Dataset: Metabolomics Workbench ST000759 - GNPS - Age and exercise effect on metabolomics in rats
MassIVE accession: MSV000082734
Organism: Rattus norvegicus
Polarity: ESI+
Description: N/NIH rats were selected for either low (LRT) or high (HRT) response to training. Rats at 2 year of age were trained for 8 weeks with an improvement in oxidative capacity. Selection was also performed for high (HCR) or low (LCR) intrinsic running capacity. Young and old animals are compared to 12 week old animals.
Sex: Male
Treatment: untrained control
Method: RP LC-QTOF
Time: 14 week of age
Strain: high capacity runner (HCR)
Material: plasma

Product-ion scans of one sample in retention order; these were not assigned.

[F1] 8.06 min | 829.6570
184.073 (1000); 185.075 (221); 186.077 (129); 640.599 (158); 764.581 (185); 769.562 (40); 769.601 (70); 770.463 (39); 770.504 (125); 776.589 (206); 811.706 (41); 823.666 (830); 825.655 (57)

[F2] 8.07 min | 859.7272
184.073 (159); 413.258 (12); 469.318 (17); 758.561 (32); 783.673 (16); 799.525 (15); 800.540 (13); 801.677 (1000); 823.649 (14); 859.717 (311)

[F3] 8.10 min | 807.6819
59.064 (8); 88.113 (7); 184.072 (57); 185.075 (10); 420.316 (8); 492.401 (6); 579.531 (5); 624.502 (9); 624.542 (5); 624.568 (6); 624.619 (61); 643.528 (6); 666.578 (18); 747.527 (7); 748.485 (15); 748.613 (167); 748.643 (19); 764.565 (8); 772.428 (6); 772.665 (15); 805.075 (7); 807.688 (1000)

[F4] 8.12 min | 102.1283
53.006 (10); 57.074 (11); 58.068 (40); 59.900 (7); 60.048 (538); 60.085 (361); 72.083 (8); 74.098 (18); 102.129 (1000)

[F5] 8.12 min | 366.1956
88.114 (388); 168.072 (17); 198.129 (18); 201.049 (93); 201.060 (19); 223.108 (52); 279.093 (1000); 282.186 (22); 283.133 (48); 283.176 (29); 324.191 (106); 349.287 (37); 366.194 (316)

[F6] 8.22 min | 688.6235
89.061 (15); 133.088 (33); 177.110 (25); 221.137 (7); 309.194 (9); 341.306 (26); 369.332 (9); 369.344 (11); 459.277 (13); 503.302 (163); 653.450 (13); 653.584 (13); 670.430 (8); 671.481 (27); 671.511 (13); 671.537 (6); 671.559 (8); 686.325 (10); 688.616 (1000)

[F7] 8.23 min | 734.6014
184.072 (366); 327.077 (26); 356.971 (49); 593.583 (1000); 609.254 (29); 616.608 (27); 617.600 (110); 627.264 (18); 635.606 (62); 732.204 (24)

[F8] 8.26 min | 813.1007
124.996 (13); 184.072 (139); 252.269 (28); 264.267 (324); 282.281 (22); 502.330 (13); 602.630 (12); 614.621 (129); 616.632 (42); 632.629 (474); 633.630 (15); 650.634 (39); 654.600 (15); 671.604 (22); 671.637 (42); 778.592 (38); 786.602 (15); 788.581 (22); 788.637 (16); 794.683 (1000); 795.668 (25); 795.699 (24); 809.585 (49); 809.668 (22); 810.599 (15)

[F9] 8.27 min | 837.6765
654.612 (107); 778.604 (217); 834.999 (6); 837.674 (1000)

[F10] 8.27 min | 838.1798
654.612 (632); 655.617 (86); 778.603 (1000); 779.604 (260); 838.179 (225)

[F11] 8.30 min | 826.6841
184.073 (262); 614.619 (13); 632.633 (12); 654.615 (151); 778.602 (370); 815.696 (1000)

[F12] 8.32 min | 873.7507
184.073 (150); 786.597 (52); 815.696 (1000); 873.746 (229)

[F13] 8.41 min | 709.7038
59.064 (6); 88.114 (229); 264.268 (29); 282.282 (6); 586.590 (12); 604.596 (123); 622.609 (57); 664.441 (6); 709.713 (1000)

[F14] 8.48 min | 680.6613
59.063 (63); 88.112 (18); 100.112 (10); 311.290 (13); 369.352 (24); 381.300 (13); 383.138 (28); 383.315 (76); 407.292 (19); 407.314 (34); 439.197 (43); 495.247 (21); 495.265 (121); 547.464 (21); 551.324 (211); 575.492 (44); 604.593 (25); 607.387 (269); 624.373 (11); 645.558 (23); 662.555 (17); 662.640 (59); 663.449 (1000); 663.562 (20); 680.658 (844)

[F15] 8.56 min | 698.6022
88.112 (13); 147.113 (12); 161.132 (13); 175.149 (9); 189.165 (9); 217.188 (5); 219.208 (9); 233.222 (9); 247.235 (9); 277.215 (8); 280.270 (6); 282.279 (15); 295.221 (33); 296.296 (7); 299.274 (5); 367.332 (10); 369.350 (395); 551.512 (13); 580.481 (6); 591.397 (7); 616.489 (9); 662.628 (33); 662.652 (18); 663.572 (41); 680.654 (117); 696.342 (11); 696.445 (8); 698.594 (1000)

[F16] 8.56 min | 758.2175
147.066 (18); 184.072 (11); 207.032 (15); 221.084 (39); 266.999 (10); 281.051 (177); 295.101 (7); 326.964 (15); 341.017 (76); 355.069 (56); 415.036 (56); 429.086 (90); 503.105 (133); 758.217 (1000)

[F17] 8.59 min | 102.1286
53.006 (10); 57.074 (15); 58.068 (61); 59.902 (9); 60.048 (453); 60.085 (433); 72.084 (8); 74.098 (39); 102.129 (1000)

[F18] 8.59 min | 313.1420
65.042 (36); 91.056 (693); 102.138 (10); 121.027 (33); 149.023 (1000); 175.122 (10); 184.109 (24); 205.085 (335); 212.144 (52); 239.073 (48); 252.969 (20); 253.001 (13); 268.259 (12); 269.038 (36); 296.185 (35); 313.145 (408)

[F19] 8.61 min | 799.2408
59.065 (56); 86.096 (8); 149.020 (14); 184.074 (26); 280.170 (19); 391.263 (6); 391.285 (143); 392.291 (27); 769.132 (32); 799.243 (1000)

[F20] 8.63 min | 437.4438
57.071 (69); 59.063 (30); 71.088 (99); 84.084 (36); 88.114 (1000); 95.085 (13); 102.131 (79); 149.022 (690); 150.026 (389); 167.033 (167); 168.038 (100); 224.134 (39); 256.965 (207); 262.151 (148); 279.156 (66); 280.156 (153); 294.179 (22); 338.338 (24); 342.046 (48); 350.212 (73); 350.342 (183); 385.306 (103); 391.280 (103); 391.299 (52); 392.285 (819); 392.311 (52)

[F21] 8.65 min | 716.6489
658.569 (6); 658.609 (107); 671.665 (6); 716.644 (1000)

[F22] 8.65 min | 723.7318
88.113 (311); 264.266 (35); 282.279 (5); 369.348 (50); 370.354 (59); 600.603 (12); 618.613 (202); 636.625 (78); 663.448 (11); 688.569 (10); 706.485 (5); 723.728 (1000)

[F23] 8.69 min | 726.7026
59.063 (70); 88.114 (881); 335.131 (36); 340.258 (41); 341.252 (18); 357.201 (55); 358.204 (97); 369.354 (47); 370.365 (28); 371.358 (132); 411.363 (40); 439.337 (31); 467.414 (26); 579.537 (106); 607.540 (36); 667.472 (38); 668.615 (63); 668.649 (82); 691.547 (39); 709.578 (26); 709.607 (39); 726.702 (1000)

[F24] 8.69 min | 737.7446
59.063 (47); 88.113 (66); 102.130 (251); 179.002 (45); 263.278 (14); 264.268 (57); 265.272 (14); 383.371 (11); 414.275 (12); 418.341 (42); 431.289 (32); 432.278 (57); 439.384 (12); 579.535 (33); 618.610 (48); 619.640 (14); 620.597 (28); 620.626 (123); 632.639 (46); 636.615 (19); 636.642 (20); 638.640 (54); 650.646 (52); 684.560 (56); 702.547 (10); 702.576 (205); 720.615 (83); 737.743 (1000)

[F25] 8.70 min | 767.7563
86.100 (39); 88.114 (357); 89.116 (27); 102.130 (271); 103.131 (36); 132.141 (402); 184.076 (57); 578.523 (102); 603.771 (104); 650.636 (249); 650.650 (72); 661.539 (73); 666.540 (73); 668.617 (73); 668.648 (1000); 668.676 (161); 685.429 (37); 685.621 (37); 685.649 (74); 707.517 (113); 707.568 (150); 749.602 (39)

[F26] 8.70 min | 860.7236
184.071 (20); 233.192 (13); 261.217 (25); 317.243 (17); 385.261 (15); 545.457 (46); 547.470 (74); 549.484 (26); 561.455 (12); 562.460 (20); 563.467 (31); 569.454 (51); 571.461 (23); 573.488 (36); 575.496 (35); 587.475 (21); 597.485 (68); 599.507 (30); 601.512 (34); 615.506 (15); 759.554 (13); 807.678 (26); 817.613 (13); 825.688 (983); 842.728 (27); 843.689 (56); 857.949 (16); 860.717 (1000)

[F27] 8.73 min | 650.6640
252.268 (32); 264.268 (350); 282.279 (58); 368.389 (19); 563.403 (42); 602.621 (23); 614.622 (99); 632.631 (1000)

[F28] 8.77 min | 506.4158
59.068 (19); 88.113 (994); 102.130 (170); 116.111 (66); 116.145 (1000); 419.248 (76); 453.224 (52); 476.318 (81); 506.421 (896)

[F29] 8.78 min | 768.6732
88.114 (33); 184.076 (19); 282.278 (36); 310.309 (14); 361.271 (9); 389.302 (16); 467.372 (294); 495.404 (274); 579.532 (229); 627.541 (8); 708.609 (7); 709.510 (6); 750.553 (9); 751.638 (6); 766.230 (10); 768.671 (1000)

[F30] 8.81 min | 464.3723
74.098 (631); 88.113 (71); 102.129 (15); 149.026 (14); 162.946 (24); 171.141 (50); 341.022 (20); 343.005 (8); 381.180 (28); 425.330 (29); 429.094 (18); 431.090 (26); 434.333 (131); 447.114 (37); 447.335 (22); 447.356 (28); 464.369 (1000)

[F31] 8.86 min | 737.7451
88.114 (461); 252.268 (6); 264.268 (58); 282.280 (8); 602.621 (6); 614.619 (24); 632.632 (318); 650.638 (135); 702.577 (8); 735.393 (13); 737.745 (1000)

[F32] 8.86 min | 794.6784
59.064 (18); 88.115 (37); 132.138 (73); 144.113 (23); 145.098 (23); 184.075 (91); 310.313 (103); 313.284 (17); 336.323 (17); 387.290 (62); 454.353 (15); 493.385 (322); 495.411 (165); 521.425 (87); 535.436 (33); 589.514 (23); 605.543 (159); 633.645 (24); 674.617 (56); 675.637 (25); 735.507 (39); 758.624 (39); 759.752 (20); 763.630 (13); 776.734 (20); 777.604 (20); 777.671 (20); 794.683 (1000)

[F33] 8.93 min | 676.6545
250.256 (13); 252.270 (24); 262.251 (43); 264.268 (234); 282.273 (16); 290.284 (38); 367.350 (11); 429.370 (14); 616.163 (14); 628.643 (19); 640.639 (78); 648.441 (16); 658.646 (1000); 659.568 (18); 659.607 (16); 676.650 (504)

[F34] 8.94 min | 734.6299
59.062 (10); 88.113 (23); 109.103 (14); 184.073 (148); 356.973 (38); 435.338 (58); 435.357 (22); 437.361 (161); 439.380 (47); 439.402 (10); 463.356 (10); 463.383 (58); 465.386 (33); 489.389 (58); 517.404 (10); 545.451 (88); 547.468 (38); 573.481 (45); 573.498 (46); 601.523 (97); 609.231 (11); 609.273 (28); 647.462 (16); 658.663 (16); 699.604 (16); 716.666 (16); 717.591 (41); 734.623 (1000)

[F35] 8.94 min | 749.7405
59.064 (15); 88.117 (14); 252.267 (20); 264.267 (176); 432.359 (30); 433.350 (22); 602.632 (26); 608.554 (63); 614.605 (32); 614.624 (37); 630.531 (11); 632.627 (1000); 650.640 (358); 650.675 (10); 696.710 (22); 732.628 (23); 749.736 (351)

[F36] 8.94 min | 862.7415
243.208 (13); 261.221 (47); 313.277 (10); 317.250 (14); 545.454 (86); 547.469 (82); 548.472 (14); 549.484 (182); 563.461 (25); 564.466 (22); 565.478 (62); 571.470 (131); 573.485 (110); 575.499 (97); 577.516 (17); 589.478 (43); 591.488 (21); 599.503 (73); 601.515 (28); 603.520 (13); 617.503 (20); 809.694 (80); 827.707 (1000); 845.709 (37); 862.741 (863)

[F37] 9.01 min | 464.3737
74.099 (1000); 88.113 (142); 102.126 (71); 149.023 (40); 343.007 (10); 404.288 (44); 431.063 (34); 434.328 (34); 434.353 (23); 447.103 (93); 464.373 (970)

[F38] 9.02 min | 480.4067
88.113 (1000); 89.117 (416); 90.119 (53); 372.959 (32); 385.003 (11); 393.254 (15); 420.317 (26)

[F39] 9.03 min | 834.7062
184.074 (184); 261.219 (20); 277.217 (48); 355.067 (38); 357.072 (19); 519.433 (26); 521.449 (95); 523.468 (184); 533.422 (23); 535.433 (79); 537.446 (37); 547.483 (19); 549.485 (17); 561.446 (217); 563.460 (73); 575.506 (58); 576.497 (26); 577.517 (96); 579.523 (33); 589.481 (201); 603.533 (36); 651.497 (18); 651.536 (26); 775.525 (42); 799.688 (39); 799.708 (23); 817.688 (552); 834.704 (1000)

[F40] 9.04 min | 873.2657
59.064 (34); 184.073 (84); 785.209 (9); 786.579 (49); 786.607 (24); 867.698 (23); 873.260 (1000)

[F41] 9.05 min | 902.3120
59.064 (197); 88.113 (377); 184.073 (51); 185.074 (103); 575.485 (45); 575.505 (45); 605.482 (47); 674.671 (148); 842.590 (247); 844.602 (55); 864.570 (223); 867.712 (167); 902.323 (1000)

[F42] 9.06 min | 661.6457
346.333 (77); 360.353 (110); 562.405 (15); 603.516 (18); 626.609 (1000); 643.633 (25); 644.625 (31); 661.637 (105)

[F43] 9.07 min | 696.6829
264.267 (17); 265.250 (7); 282.280 (39); 292.302 (6); 297.282 (10); 300.289 (39); 310.306 (6); 313.271 (7); 318.299 (15); 325.306 (9); 369.351 (46); 396.410 (6); 412.371 (7); 423.345 (7); 535.462 (6); 581.537 (55); 660.660 (46); 678.670 (448); 679.496 (8); 679.590 (12); 694.482 (6); 696.680 (1000)

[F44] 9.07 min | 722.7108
59.063 (117); 245.221 (7); 263.237 (13); 369.353 (34); 370.354 (20); 423.346 (17); 425.360 (186); 447.929 (13); 449.360 (146); 451.380 (13); 463.388 (9); 477.390 (9); 547.462 (10); 561.480 (16); 575.502 (239); 580.540 (7); 581.528 (20); 607.563 (25); 623.650 (11); 646.646 (25); 662.457 (8); 664.664 (15); 704.682 (36); 704.750 (8); 705.493 (19); 705.579 (17); 720.416 (16); 722.706 (1000)

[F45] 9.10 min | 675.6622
360.351 (245); 640.625 (1000); 658.637 (26); 675.663 (111)

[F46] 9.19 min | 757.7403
55.057 (7); 83.087 (19); 100.113 (335); 337.240 (55); 338.244 (48); 397.293 (6); 398.292 (5); 696.588 (8); 697.586 (151); 757.739 (1000)

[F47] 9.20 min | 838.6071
184.073 (25); 313.275 (19); 419.243 (109); 498.308 (22); 521.454 (37); 523.470 (32); 524.476 (33); 525.473 (24); 537.445 (17); 547.470 (131); 549.487 (29); 551.501 (380); 563.467 (15); 564.473 (47); 565.479 (198); 577.515 (107); 579.522 (22); 592.494 (21); 593.504 (51); 680.612 (38); 761.501 (54); 773.537 (52); 778.585 (1000); 779.607 (48); 791.549 (39); 803.706 (48); 821.708 (106); 838.614 (895)

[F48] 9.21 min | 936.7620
88.113 (6); 277.215 (8); 337.272 (7); 339.287 (7); 573.488 (6); 575.498 (54); 589.477 (15); 591.495 (114); 597.489 (7); 599.499 (20); 601.518 (40); 603.528 (8); 605.546 (21); 615.492 (50); 617.510 (76); 619.521 (14); 621.487 (11); 623.504 (49); 625.517 (20); 635.523 (11); 637.479 (53); 639.494 (50); 649.516 (24); 663.494 (62); 883.765 (6); 901.731 (64); 919.732 (238); 936.757 (1000)

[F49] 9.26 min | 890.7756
243.210 (13); 261.220 (50); 313.272 (13); 317.247 (12); 571.468 (11); 573.484 (185); 575.500 (110); 576.502 (19); 577.515 (215); 590.483 (13); 591.489 (52); 592.499 (20); 593.501 (38); 599.499 (203); 601.515 (53); 603.528 (28); 616.497 (14); 617.504 (35); 619.518 (11); 837.725 (85); 855.738 (1000); 872.763 (18); 873.738 (50); 890.773 (559)

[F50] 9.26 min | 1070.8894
184.069 (9); 413.265 (826); 414.270 (10); 663.460 (24); 679.613 (16); 680.476 (9); 680.559 (14); 680.617 (873); 1070.887 (1000)

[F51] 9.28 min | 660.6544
252.268 (23); 264.268 (300); 282.279 (48); 292.296 (6); 360.354 (6); 361.357 (16); 362.358 (9); 396.420 (10); 630.654 (18); 642.637 (270); 660.661 (1000)
